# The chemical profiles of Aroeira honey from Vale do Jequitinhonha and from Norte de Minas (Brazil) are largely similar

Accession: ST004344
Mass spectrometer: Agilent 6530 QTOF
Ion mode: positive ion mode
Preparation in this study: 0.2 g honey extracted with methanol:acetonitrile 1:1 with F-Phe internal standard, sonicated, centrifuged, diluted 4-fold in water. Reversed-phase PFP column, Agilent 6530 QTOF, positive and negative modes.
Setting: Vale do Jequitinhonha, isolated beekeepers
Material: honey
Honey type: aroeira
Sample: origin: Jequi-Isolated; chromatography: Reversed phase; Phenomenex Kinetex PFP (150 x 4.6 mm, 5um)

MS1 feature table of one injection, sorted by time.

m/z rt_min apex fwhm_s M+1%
212.926 2.93 1.6e3 20 -
369.028 2.93 1.2e3 11 -
437.056 2.94 2.6e3 21 -
287.198 2.94 2.3e3 3 -
332.967 2.94 1.8e3 17 -
102.055 2.94 1.6e3 6 -
273.064 2.94 1.4e3 4 -
183.024 2.94 1.2e3 8 -
301.015 2.94 1.1e3 3 -
232.129 2.94 3.0e3 8 -
309.179 2.94 1.9e3 4 -
156.958 2.94 1.1e3 7 -
252.956 2.95 1.9e3 20 -
158.118 2.95 1.7e3 9 -
126.970 2.96 1.8e3 31 -
199.018 2.96 1.5e3 8 -
102.997 2.96 1.1e3 27 -
164.986 2.96 1.1e3 11 -
126.091 2.97 4.8e3 11 -
249.037 2.97 1.7e3 7 -
100.957 2.97 1.2e3 11 -
271.041 2.97 1.2e3 4 -
158.023 2.98 2.6e3 3 -
272.965 2.98 2.4e3 19 -
259.079 2.98 2.0e3 7 -
126.055 2.98 1.9e3 8 -
131.932 2.98 1.5e3 6 -
247.079 2.99 2.7e3 8 -
322.151 2.99 1.7e3 4 -
205.061 2.99 1.2e3 4 -
131.017 2.99 1.4e3 4 -
277.055 2.99 1.2e3 5 -
137.017 2.99 1.2e3 8 -
233.034 3.00 1.9e3 4 -
167.025 3.01 1.6e3 3 -
277.091 3.01 1.3e3 5 -
306.088 3.01 1.2e3 7 -
497.056 3.02 2.9e3 24 -
460.202 3.02 1.7e3 5 -
150.077 3.02 1.7e3 7 -
119.089 3.02 1.2e3 11 -
185.004 3.02 1.1e3 10 -
274.090 3.03 1.3e3 3 -
382.146 3.03 1.2e3 4 -
146.086 3.04 4.3e3 7 -
140.986 3.04 2.4e3 29 -
337.106 3.04 1.7e3 5 -
144.066 3.04 3.5e3 5 -
112.079 3.04 3.2e3 6 -
122.096 3.04 2.6e3 4 -
382.093 3.04 1.7e3 5 -
301.017 3.04 1.2e3 18 -
154.099 3.04 1.2e3 4 -
173.028 3.04 1.2e3 5 -
302.143 3.05 2.8e3 3 -
393.101 3.05 2.2e3 22 -
377.106 3.05 1.9e3 9 -
360.163 3.05 1.9e3 13 -
302.084 3.05 1.3e3 7 -
318.156 3.05 1.1e3 5 -
261.034 3.06 1.1e3 10 -
301.051 3.06 1.1e3 5 -
241.022 3.06 1.1e3 5 -
265.026 3.07 3.8e3 5 -
259.041 3.07 2.2e3 6 -
130.992 3.08 1.9e3 30 -
382.098 3.08 1.3e3 6 -
246.133 3.08 1.2e3 7 -
249.047 3.09 1.8e3 17 -
114.055 3.09 1.6e3 9 -
309.050 3.09 1.4e3 9 -
159.025 3.09 1.3e3 5 -
407.116 3.10 5.3e3 5 -
316.994 3.10 3.2e3 19 -
174.113 3.10 2.5e3 5 -
109.051 3.10 2.3e3 5 -
202.108 3.10 1.3e3 12 -
322.147 3.10 1.2e3 9 -
314.085 3.10 1.9e3 5 -
299.116 3.10 1.4e3 4 -
332.133 3.10 1.4e3 8 -
138.965 3.10 1.3e3 12 -
142.946 3.10 1.3e3 21 -
113.022 3.10 1.2e3 13 -
265.024 3.11 3.9e3 30 -
298.115 3.11 3.7e3 9 -
409.131 3.11 1.7e3 4 -
358.154 3.11 1.1e3 8 -
156.102 3.12 2.6e3 5 -
128.106 3.12 2.5e3 5 -
287.074 3.12 2.3e3 26 -
254.995 3.12 1.7e3 44 -
168.066 3.12 1.5e3 6 -
316.101 3.13 3.5e3 11 -
146.081 3.13 2.4e3 13 -
112.993 3.13 1.2e3 15 -
289.089 3.14 3.5e3 7 -
161.065 3.14 3.1e3 4 -
242.063 3.14 2.0e3 4 -
280.997 3.14 1.3e3 9 -
